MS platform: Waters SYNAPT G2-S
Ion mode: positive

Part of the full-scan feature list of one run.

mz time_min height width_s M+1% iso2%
172.983 12.97 1.4e2 11 - -
148.019 12.97 1.2e2 18 - -
210.937 12.97 9.2e1 6 - -
392.288 12.97 9.2e1 12 - -
147.969 12.99 2.0e2 11 - -
293.106 13.01 2.0e2 8 - -
371.102 13.01 1.9e2 13 - -
177.090 13.01 1.7e2 12 - -
225.043 13.01 1.4e2 8 - -
164.079 13.01 1.1e2 7 - -
220.060 13.01 1.1e2 13 - -
292.073 13.02 1.4e2 18 - -
186.008 13.02 1.3e2 8 - -
177.979 13.02 1.0e2 14 - -
171.992 13.02 9.3e1 5 - -
234.948 13.02 9.0e1 9 - -
225.109 13.02 8.8e1 10 - -
128.951 13.04 3.0e2 28 - -
148.977 13.04 2.1e2 27 - -
273.880 13.04 2.1e2 6 - -
182.986 13.04 1.6e2 7 - -
209.927 13.04 1.3e2 16 - -
173.002 13.04 1.2e2 17 - -
248.967 13.04 1.2e2 18 - -
221.939 13.04 1.1e2 6 - -
212.964 13.04 9.1e1 10 - -
179.990 13.06 2.8e2 11 - -
130.008 13.06 2.7e2 31 - -
257.147 13.06 2.4e2 16 - -
198.001 13.06 2.1e2 26 - -
214.931 13.06 2.1e2 8 - -
258.886 13.06 1.8e2 15 - -
149.940 13.06 1.8e2 10 - -
274.879 13.06 1.7e2 62 - -
160.973 13.06 1.6e2 26 - -
172.987 13.06 1.5e2 13 - -
154.991 13.06 1.4e2 19 - -
337.871 13.06 1.4e2 13 - -
257.968 13.06 1.2e2 10 - -
318.052 13.06 1.0e2 13 - -
152.979 13.06 1.0e2 7 - -
280.034 13.06 9.2e1 7 - -
186.922 13.06 8.9e1 8 - -
125.963 13.07 2.0e2 22 - -
276.898 13.07 1.5e2 13 - -
180.010 13.07 1.4e2 7 - -
183.934 13.07 1.0e2 13 - -
173.132 13.10 2.6e2 11 - -
188.130 13.10 1.3e2 11 - -
254.868 13.12 2.1e2 37 - -
162.993 13.12 1.3e2 22 - -
209.165 13.12 1.2e2 14 - -
195.120 13.12 1.2e2 15 - -
153.997 13.12 8.8e1 10 - -
192.940 13.13 3.1e2 17 - -
130.966 13.13 2.7e2 26 - -
144.982 13.13 2.6e2 20 - -
290.889 13.13 2.0e2 21 - -
240.887 13.13 1.8e2 10 - -
142.966 13.13 1.8e2 14 - -
210.950 13.13 1.7e2 5 - -
202.873 13.13 1.6e2 7 - -
182.940 13.13 1.4e2 8 - -
226.923 13.13 1.4e2 16 - -
230.868 13.13 1.3e2 28 - -
172.953 13.13 1.2e2 34 - -
216.939 13.13 1.1e2 7 - -
294.849 13.13 1.1e2 7 - -
249.908 13.13 1.1e2 9 - -
236.028 13.13 9.8e1 14 - -
120.024 13.15 3.1e2 51 - -
200.971 13.15 2.5e2 5 - -
189.945 13.15 1.4e2 29 - -
208.911 13.15 1.3e2 11 - -
146.980 13.15 1.2e2 14 - -
281.883 13.15 1.1e2 17 - -
226.895 13.15 1.0e2 16 - -
175.131 13.17 1.4e2 76 - -
256.264 13.17 9.7e1 21 - -
279.162 13.17 9.6e1 6 - -
228.179 13.17 8.8e1 7 - -
162.100 13.19 3.4e2 6 - -
282.050 13.19 3.1e2 9 - -
137.082 13.19 2.9e2 7 - -
283.048 13.19 2.3e2 21 - -
293.107 13.19 2.1e2 18 - -
213.161 13.19 1.4e2 35 - -
277.077 13.19 1.4e2 26 - -
180.110 13.19 1.4e2 12 - -
163.111 13.19 1.2e2 17 - -
279.208 13.19 1.1e2 7 - -
117.959 13.20 2.2e2 21 - -
185.894 13.20 1.9e2 22 - -
195.931 13.20 1.5e2 23 - -
209.980 13.22 2.7e2 35 - -
220.936 13.22 2.4e2 17 - -
164.128 13.22 2.1e2 35 - -
258.896 13.22 1.6e2 8 - -
172.993 13.22 1.4e2 22 - -
135.080 13.22 1.0e2 8 - -
